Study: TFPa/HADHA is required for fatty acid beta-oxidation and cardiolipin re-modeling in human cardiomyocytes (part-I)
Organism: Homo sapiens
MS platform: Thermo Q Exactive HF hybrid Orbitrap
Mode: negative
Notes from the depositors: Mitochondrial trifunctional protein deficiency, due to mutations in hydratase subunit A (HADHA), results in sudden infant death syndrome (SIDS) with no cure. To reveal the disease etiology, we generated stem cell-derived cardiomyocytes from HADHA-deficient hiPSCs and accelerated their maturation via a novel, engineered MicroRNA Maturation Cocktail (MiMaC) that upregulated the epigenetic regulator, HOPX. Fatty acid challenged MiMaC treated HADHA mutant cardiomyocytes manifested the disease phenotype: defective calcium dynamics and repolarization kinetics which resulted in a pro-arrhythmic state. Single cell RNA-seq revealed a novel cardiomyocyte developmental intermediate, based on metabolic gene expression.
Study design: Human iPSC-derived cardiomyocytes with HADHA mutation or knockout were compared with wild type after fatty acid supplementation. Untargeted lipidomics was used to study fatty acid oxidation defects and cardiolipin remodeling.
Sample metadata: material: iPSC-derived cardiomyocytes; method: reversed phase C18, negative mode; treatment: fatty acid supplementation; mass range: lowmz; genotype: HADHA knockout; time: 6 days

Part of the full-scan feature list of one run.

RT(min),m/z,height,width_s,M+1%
11.61,111.0187,1.3e5,5,-
11.61,587.5081,1.3e5,7,-
11.61,335.1713,1.2e5,3,-
11.62,276.9917,8.2e5,10,-
11.62,262.9762,6.2e5,9,-
11.62,358.9948,4.3e5,7,-
11.62,337.3114,2.6e5,5,-
11.62,391.1978,2.5e5,8,-
11.62,337.2362,2.2e5,8,-
11.62,407.1922,2.1e5,8,-
11.62,140.9851,2.0e5,2,-
11.62,351.2519,2.0e5,8,-
11.62,273.1345,1.9e5,9,-
11.62,373.0107,1.8e5,7,-
11.62,419.2290,1.7e5,6,-
11.62,172.9571,1.6e5,7,-
11.63,234.9755,8.6e5,221,-
11.63,194.9880,4.1e5,14,-
11.63,395.1919,2.2e5,2,-
11.63,294.1794,1.8e5,11,-
11.63,465.2337,1.7e5,3,-
11.63,227.0922,1.6e5,2,-
11.63,248.9604,1.5e5,8,-
11.63,203.0228,1.5e5,15,-
11.63,338.9620,1.4e5,12,-
11.63,375.2026,1.3e5,4,-
11.63,180.9722,1.2e5,3,-
11.63,118.0398,2.9e5,21,-
11.63,121.0395,1.8e5,8,-
11.63,508.3761,1.5e5,4,-
11.63,141.0473,1.5e5,14,-
11.63,300.1269,1.4e5,3,-
11.63,148.0505,1.3e5,4,-
11.64,212.1306,8.1e5,12,-
11.64,132.0556,2.3e5,19,-
11.64,240.1058,1.3e5,3,-
11.65,212.0590,3.3e5,12,-
11.67,119.9458,5.8e5,9,-
11.67,158.9381,1.9e5,7,-
11.67,389.2911,1.8e5,14,-
11.67,212.9277,1.6e5,4,-
11.68,114.9350,2.1e5,5,-
11.69,212.0152,6.4e5,7,-
11.69,141.0521,3.7e5,3,-
11.69,218.0060,1.8e5,7,-
11.70,143.1066,1.6e5,4,-
11.71,493.3598,1.9e5,16,-
11.71,160.9785,1.5e5,9,-
11.71,140.9859,1.3e5,1,-
11.73,212.1339,5.1e5,3,-
11.73,212.9252,1.6e5,1,-
11.74,116.9273,8.9e5,11,-
11.74,212.0185,7.7e5,10,13
11.74,102.9307,3.3e5,10,-
11.74,215.8963,1.3e5,8,-
11.75,212.9275,1.6e5,3,-
11.75,185.9105,1.4e5,6,-
11.77,141.0521,3.4e5,20,-
11.77,114.9350,1.5e5,4,-
11.77,212.0556,2.4e5,14,-
11.77,208.3519,1.5e5,11,-
11.78,121.9428,2.5e5,10,-
11.79,119.9457,6.3e5,4,-
11.79,212.0967,1.6e5,8,-
11.80,212.1333,6.4e5,3,16
11.80,212.0197,7.4e5,4,7
11.80,469.2658,1.4e5,6,-
11.82,109.0395,2.2e5,16,-
11.83,212.0651,9.1e5,16,-
11.83,116.9273,7.5e5,3,-
11.85,212.9245,1.3e5,3,-
11.86,394.2631,6.0e5,44,-
11.87,116.9273,9.6e5,5,-
11.87,481.3308,2.1e5,10,27
11.87,211.2292,1.4e5,6,-
11.87,407.1914,1.3e5,4,-
11.87,605.4472,1.3e5,3,-
11.88,492.3622,7.6e5,22,-
11.88,368.2473,6.8e5,40,-
11.89,212.0158,6.5e5,9,-
11.90,212.0933,2.4e5,6,-
11.90,118.9683,2.1e5,7,-
11.90,212.1006,1.5e5,12,-
11.90,391.4295,1.3e5,7,-
11.90,380.2728,1.2e5,7,-
11.91,391.2586,1.6e5,8,-
11.91,212.0523,1.5e5,14,-
11.91,403.3066,1.3e5,4,-
11.91,445.3539,1.3e5,5,-
11.91,1055.8743,1.5e5,6,-
11.91,578.4170,1.3e5,9,-
11.93,619.4624,3.1e5,11,-
11.93,121.9428,3.0e5,13,-
11.93,820.6435,2.4e5,7,-
11.93,1002.8107,1.5e5,6,-
11.94,577.4148,2.6e5,18,-
11.94,1073.8464,2.4e5,2,-
11.94,777.5931,2.4e5,7,-
11.94,216.9335,2.1e5,17,-
11.94,934.7304,2.0e5,2,-
11.94,1117.8966,1.7e5,2,-
11.94,240.9784,1.6e5,7,-
11.94,439.2841,1.5e5,2,-
11.94,407.2836,1.3e5,4,-
11.94,212.1304,7.5e5,12,-
11.94,220.0197,2.3e5,22,-
11.94,389.2910,1.8e5,2,-
11.94,255.0726,1.5e5,5,-
11.94,226.9627,1.5e5,3,-
11.94,285.2708,1.4e5,2,-
11.99,933.7275,1.9e5,2,-
11.99,160.9785,1.5e5,10,-
11.99,620.4647,1.3e5,6,-
11.99,821.6422,1.2e5,5,-
12.01,118.0399,2.1e5,8,-
12.03,819.6405,3.8e5,13,61
12.03,1073.8462,2.8e5,10,-
12.03,705.5539,2.3e5,8,45
12.03,192.9578,1.3e5,6,-
12.03,805.6254,1.2e5,3,-
12.03,130.9506,1.2e5,4,-
12.04,212.0551,2.1e5,8,-
12.04,395.2655,1.5e5,8,-
12.04,341.1275,1.3e5,2,-
12.04,212.0188,7.8e5,11,8
12.04,891.6801,2.4e5,8,54
12.04,1075.8503,1.3e5,4,-
12.05,113.0595,2.8e5,15,-
12.05,403.3069,1.3e5,4,-
12.08,212.1337,7.0e5,6,-
12.08,200.9969,1.3e5,8,-
12.08,1101.8778,1.3e5,8,-
12.09,1074.8491,2.3e5,5,-
12.09,1001.8076,2.0e5,7,74
12.09,1013.8263,1.9e5,3,-
12.09,267.2329,1.2e5,2,-
12.10,1115.8940,5.3e5,8,-
12.10,370.2440,2.9e5,21,-
12.10,1055.8724,2.5e5,10,98
12.10,914.9737,1.4e5,4,-
12.11,927.9864,1.5e5,4,42
12.11,913.9702,1.5e5,5,-
12.11,212.0966,1.4e5,4,-
12.13,1117.8968,2.6e5,8,-
12.14,212.0194,7.2e5,6,-
12.14,212.0933,2.2e5,19,-
12.14,212.1001,1.6e5,5,-
12.14,215.8964,1.2e5,7,-
12.16,212.1336,5.2e5,2,-
12.16,245.9836,1.6e5,20,-
12.18,1116.8963,4.5e5,8,-
12.18,407.1918,1.8e5,17,-
12.18,160.9785,1.7e5,7,-
12.18,419.2289,1.6e5,4,-
12.18,212.0555,1.6e5,5,-
12.18,435.2238,1.5e5,3,-
12.19,339.2000,5.1e5,32,21
12.19,956.0170,1.8e5,2,76
12.19,971.0360,1.7e5,2,-
12.19,1057.8764,1.6e5,7,-
12.21,115.0752,2.2e5,22,-
12.21,208.3505,1.3e5,2,-
12.22,119.9458,9.0e5,27,-
12.22,970.0330,1.7e5,5,-
12.22,421.2081,1.7e5,3,-
12.22,257.2392,1.2e5,3,-
12.23,282.2521,2.2e5,36,-
12.23,998.0639,1.6e5,3,-
12.24,313.1654,1.2e5,7,-
12.25,121.9428,3.4e5,16,-
12.25,1012.0800,2.0e5,3,77
12.25,395.1922,1.5e5,8,-
12.26,212.0194,6.7e5,3,-
12.27,211.2282,1.7e5,5,-
12.27,212.9258,1.6e5,7,-
12.28,212.0157,6.1e5,4,-
12.28,333.1555,3.7e5,42,-
12.28,337.2363,2.1e5,11,-
12.28,157.0860,1.8e5,12,-
12.28,381.3739,1.4e5,2,-
12.28,1040.1113,1.3e5,3,-
12.28,111.0439,1.2e5,4,-
12.29,151.0390,3.2e5,21,-
12.29,1054.1267,1.7e5,3,68
12.29,253.2171,1.6e5,2,-
12.29,1041.1143,1.4e5,2,-
12.30,212.0857,7.2e5,21,-
12.32,160.9784,1.7e5,4,-
12.32,375.2026,1.6e5,13,-
12.32,361.1871,2.2e5,9,-
12.32,301.2174,1.4e5,6,-
12.33,212.0651,5.5e5,3,-
12.33,212.0900,3.8e5,48,-
12.33,231.0871,1.3e5,4,-
12.33,239.1288,1.3e5,3,-
12.33,343.1761,1.2e5,8,-
12.34,212.1336,5.6e5,3,-
12.34,1061.9415,2.8e5,2,82
12.35,119.9458,8.5e5,19,-
12.35,229.1078,1.3e5,15,-
